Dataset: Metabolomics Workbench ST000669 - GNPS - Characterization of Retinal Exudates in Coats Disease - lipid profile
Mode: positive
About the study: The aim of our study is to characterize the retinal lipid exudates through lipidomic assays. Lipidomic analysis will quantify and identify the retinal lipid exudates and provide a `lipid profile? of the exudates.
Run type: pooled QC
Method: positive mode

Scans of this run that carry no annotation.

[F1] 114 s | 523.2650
≤ 8 % | 86.0977, 105.1102, 125.0003, 258.1100, 340.2938, 446.2766, 521.7007, 523.2623
8–33 % | 104.1075, 185.0764
> 33 % | 184.0735, 505.3476

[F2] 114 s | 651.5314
≤ 8 % | 468.1744, 539.1977
8–33 % | 59.0615, 595.2478
> 33 % | 651.5251

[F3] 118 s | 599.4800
≤ 8 % | 59.0625, 219.1736, 321.2598, 435.1731, 581.4678, 582.4340, 597.5328, 597.5657
8–33 % | 337.2028
> 33 % | 319.1937

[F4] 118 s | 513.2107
≤ 8 % | 184.0729, 185.0784, 186.0771, 250.9819, 460.3925, 478.3979, 495.3500
> 33 % | 457.1501, 513.2122

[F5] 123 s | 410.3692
≤ 8 % | 71.0852, 149.0221, 331.2298
8–33 % | 150.0291, 375.2503, 393.2811
> 33 % | 59.0620, 410.3717

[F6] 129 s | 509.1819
≤ 8 % | 57.0723, 60.0831, 105.1117, 124.9990, 141.0707, 147.0202, 148.0256, 175.0206, 177.0100, 244.0756, 271.2100, 274.2056, 279.1150, 321.0168, 321.0295, 322.0236, 324.0374, 336.1704, 337.1829, 338.1892, 435.1524, 435.1689, 436.1203, 453.1043, 453.1441
8–33 % | 104.1081, 184.0722, 223.0498, 323.0312, 379.0943, 380.0998, 397.0561, 436.1546, 453.1233
> 33 % | 492.2250, 509.1818

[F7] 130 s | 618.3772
≤ 8 % | 119.0869, 531.2760, 558.4557
8–33 % | 88.1127
> 33 % | 618.3742

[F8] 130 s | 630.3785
≤ 8 % | 89.0620, 119.0869, 133.0645, 133.0847, 135.0895, 177.1110, 179.1178, 217.1177, 263.1270, 281.2443, 295.2274, 297.2410, 397.2039, 411.1707, 416.2565, 417.2546, 532.3450, 535.0137, 589.3876, 595.4915, 612.3979, 613.4706, 613.4969
8–33 % | 100.1127, 531.2715
> 33 % | 630.3738

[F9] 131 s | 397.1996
≤ 8 % | 135.0868, 297.1966, 374.2162
8–33 % | 263.1276, 315.1583, 337.2180, 356.2014, 356.2228, 380.2854, 380.3341
> 33 % | 119.0859, 295.1941, 296.1953, 314.2051, 397.1978

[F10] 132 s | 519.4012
≤ 8 % | 104.1082, 146.9858, 239.1554, 263.2519, 263.2626, 295.1909, 301.2087, 303.2354, 313.2023, 314.2659, 331.2846, 377.2618, 377.2844, 403.3573, 405.2956, 415.1690, 416.2668, 459.1807, 466.3652, 474.2635, 483.3739, 484.3875, 491.2312, 501.3964, 502.2236, 502.3976
8–33 % | 459.2069, 459.2422
> 33 % | 460.2472, 519.4023

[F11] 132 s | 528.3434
≤ 8 % | 86.0947, 86.1015, 89.0586, 104.1095, 133.0847, 177.1139, 178.1140, 179.1196, 187.0835, 329.2289, 345.2910, 345.3042, 425.2732, 455.1397, 468.1545, 468.3011, 475.4352, 493.3998, 511.3927, 511.4126
8–33 % | 327.1986, 328.2000, 329.2032, 469.2617, 469.2916, 511.1816
> 33 % | 528.3497

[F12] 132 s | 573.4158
≤ 8 % | 256.9697, 279.2357, 295.1913, 317.1857, 457.1562, 513.2135, 513.2982, 513.3278, 555.4343
8–33 % | 471.1975, 513.1949, 532.1566
> 33 % | 453.1844, 573.4145

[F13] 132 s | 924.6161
≤ 8 % | 510.3592, 531.2646, 548.3027, 804.3732
8–33 % | 195.1218, 924.6053
> 33 % | 377.3236, 394.3513

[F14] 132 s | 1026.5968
≤ 8 % | 184.0706, 532.3375, 710.4340, 845.6197, 966.6534
8–33 % | 649.4047, 650.3974, 846.6210, 906.6247, 1026.5966
> 33 % | 496.3349

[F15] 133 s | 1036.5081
≤ 8 % | 119.0853, 307.1160, 397.1997, 411.1789, 506.3561
8–33 % | 1036.5032
> 33 % | 531.2712, 548.2982

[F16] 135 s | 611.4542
≤ 8 % | 279.2351, 280.2382, 524.3622, 558.4597, 569.4343, 569.4558
8–33 % | 313.2052, 355.2185, 576.4676, 594.4807, 611.4465
> 33 % | 295.1932, 551.4340

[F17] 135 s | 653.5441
≤ 8 % | 59.0832, 123.0897, 184.0737, 314.2072, 355.2169, 356.2188, 570.4320, 570.4572, 593.4612
8–33 % | 59.0623, 296.1963, 313.2034, 551.4409, 612.4561
> 33 % | 295.1938, 552.4355, 653.5399

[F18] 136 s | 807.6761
≤ 8 % | 184.0708, 509.3270, 532.3312, 546.3561, 551.2859, 551.3621, 553.2494, 569.4367, 569.4670, 594.3513, 747.4420, 747.5037
8–33 % | 313.1993
> 33 % | 295.1959, 551.4352, 807.6797

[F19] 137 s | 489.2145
≤ 8 % | 175.0145, 241.0637, 244.9950
8–33 % | 147.0193
> 33 % | 321.0284, 377.0912, 433.1528, 489.2128

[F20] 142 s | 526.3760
≤ 8 % | 86.0962, 89.0599, 104.1058, 124.9993, 327.2039, 343.3148, 453.1273, 508.3646, 509.1762, 509.4097, 524.7697
8–33 % | 185.0753, 186.0765
> 33 % | 184.0724, 526.3735

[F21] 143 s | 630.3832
≤ 8 % | 89.0566, 89.0686, 100.1164, 133.0641, 134.0879, 135.0920, 221.1348, 223.1510, 279.2352, 333.2509, 355.0715, 397.1996, 504.9746, 531.2809, 548.3607, 570.2775, 571.3397, 595.4428, 613.4993
8–33 % | 119.0862, 133.0830, 177.1131, 178.1134, 415.2597, 416.2540, 442.2631, 517.0150, 518.9970, 531.0356, 531.2600, 547.0554, 568.3422, 595.4678, 613.4753
> 33 % | 417.2579, 630.3745

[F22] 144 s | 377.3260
≤ 8 % | 98.9771, 295.1988, 316.9768, 317.1886, 354.2036
8–33 % | 274.9751, 317.0227, 377.3225
> 33 % | 256.9651, 336.1869

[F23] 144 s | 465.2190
≤ 8 % | 119.0880, 165.0541, 207.1101, 225.0705, 234.1435, 236.1259, 299.1255, 299.1439, 311.3117, 345.2119, 361.1959, 404.2082, 405.2070
8–33 % | 131.0827, 197.0747, 223.1458, 237.1625, 251.1381, 281.1064, 361.2079, 403.1944, 405.2209, 430.3401
> 33 % | 220.1242, 235.1475, 331.1456, 465.2181

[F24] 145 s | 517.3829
≤ 8 % | 59.0631, 219.1338, 223.0439, 223.1536, 239.1633, 295.2200, 301.2174, 303.2231, 321.2379, 356.2788, 458.2675, 458.3007, 461.1665
8–33 % | 237.1474
> 33 % | 517.3793

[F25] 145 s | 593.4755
≤ 8 % | 175.1456, 207.1405, 265.2208, 278.2225, 279.2302, 280.2245, 280.2430, 282.1631, 283.2416, 291.2270, 311.1909, 311.2525, 319.1897, 352.3289, 388.3547, 389.3441, 390.3488, 403.3580, 404.3501, 442.3782, 443.3508, 448.3439, 452.2928, 462.3745, 476.3732, 522.4521, 533.3473, 540.4473, 557.4330, 557.4658, 561.5048, 575.4513, 575.4780
8–33 % | 558.4538, 576.4686
> 33 % | 593.4707

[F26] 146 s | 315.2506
≤ 8 % | 83.0868, 242.1947
8–33 % | 59.0641, 150.0275, 185.1148, 256.2552, 297.2528
> 33 % | 194.9664, 279.2351, 280.2367, 298.2586, 298.2769

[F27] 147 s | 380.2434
≤ 8 % | 94.0275, 102.1269, 124.9885, 165.0282, 185.0084, 193.1432, 222.1485, 251.0444, 264.2702, 322.2080, 339.1896, 362.2422, 363.3094
8–33 % | 170.9915, 339.1776, 339.2242
> 33 % | 321.2131

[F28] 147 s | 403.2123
≤ 8 % | 321.2170
8–33 % | 321.1964, 343.1974
> 33 % | 403.2124

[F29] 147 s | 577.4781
≤ 8 % | 123.1132, 139.1129, 165.1194, 179.1807, 185.1153, 193.1618, 223.1663, 279.2278, 293.2562, 295.1990, 339.2233, 375.3663, 389.3513, 391.3357, 391.3643, 411.1731, 429.3551, 449.2457, 449.3744, 461.3835, 523.4495, 541.4525, 559.4432
8–33 % | 321.2122, 559.4736
> 33 % | 577.4791

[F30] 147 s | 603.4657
8–33 % | 339.2213
> 33 % | 321.2094, 603.4619

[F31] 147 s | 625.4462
≤ 8 % | 59.0643, 104.1049, 184.0713, 343.1971, 448.2188, 506.3612, 507.2953, 563.3138, 563.3358, 565.1776, 565.3488, 590.4782, 607.4044
> 33 % | 524.3683, 625.4484

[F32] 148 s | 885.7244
≤ 8 % | 546.3542
8–33 % | 339.2209, 885.7195
> 33 % | 321.2105, 603.4639

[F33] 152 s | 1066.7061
≤ 8 % | 104.1080, 429.3726, 487.2789, 524.3672, 543.3424, 547.3570, 548.3552, 562.3332, 563.3353, 618.4799, 637.3094, 783.9962, 805.0333, 925.5156, 946.5110, 982.5792, 1006.6856, 1043.6298, 1063.3018
8–33 % | 546.3533
> 33 % | 1066.7128

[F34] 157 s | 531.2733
≤ 8 % | 117.0684, 235.1460, 243.1039, 263.1274, 279.1195, 307.1193, 411.1774, 428.2841, 471.3154, 472.3078
8–33 % | 133.0646, 397.1992
> 33 % | 119.0854, 531.2733

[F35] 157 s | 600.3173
≤ 8 % | 89.0609, 119.0832, 184.0687, 415.2569, 429.6650, 455.1399, 478.2199, 479.1787, 591.3030
8–33 % | 480.2019
> 33 % | 600.3121

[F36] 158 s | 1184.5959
≤ 8 % | 119.0854, 397.2007, 411.1802, 546.3513, 547.3544, 548.3568, 637.3034, 654.3306
8–33 % | 548.2996
> 33 % | 531.2729, 1184.6006

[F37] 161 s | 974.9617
≤ 8 % | 582.2424, 640.3156, 655.3361, 656.3358, 660.2910, 966.4482
8–33 % | 581.2418, 638.3076, 639.3116, 654.3311
> 33 % | 637.3043, 659.2866, 974.9623

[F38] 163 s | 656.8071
≤ 8 % | 337.0227, 338.0289, 393.0849, 525.1810, 526.1833, 584.2500, 638.3075, 654.3287
8–33 % | 527.1847, 581.2424, 582.2447, 640.3124, 656.8091
> 33 % | 583.2458, 637.3035, 639.3099

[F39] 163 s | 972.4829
≤ 8 % | 638.3062
8–33 % | 581.2407, 654.3286, 972.4800
> 33 % | 637.3026

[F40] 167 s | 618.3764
≤ 8 % | 263.1283, 337.2344, 338.2367, 340.2530, 531.2685, 531.2941, 600.4495, 601.4493
> 33 % | 88.1123, 618.3758
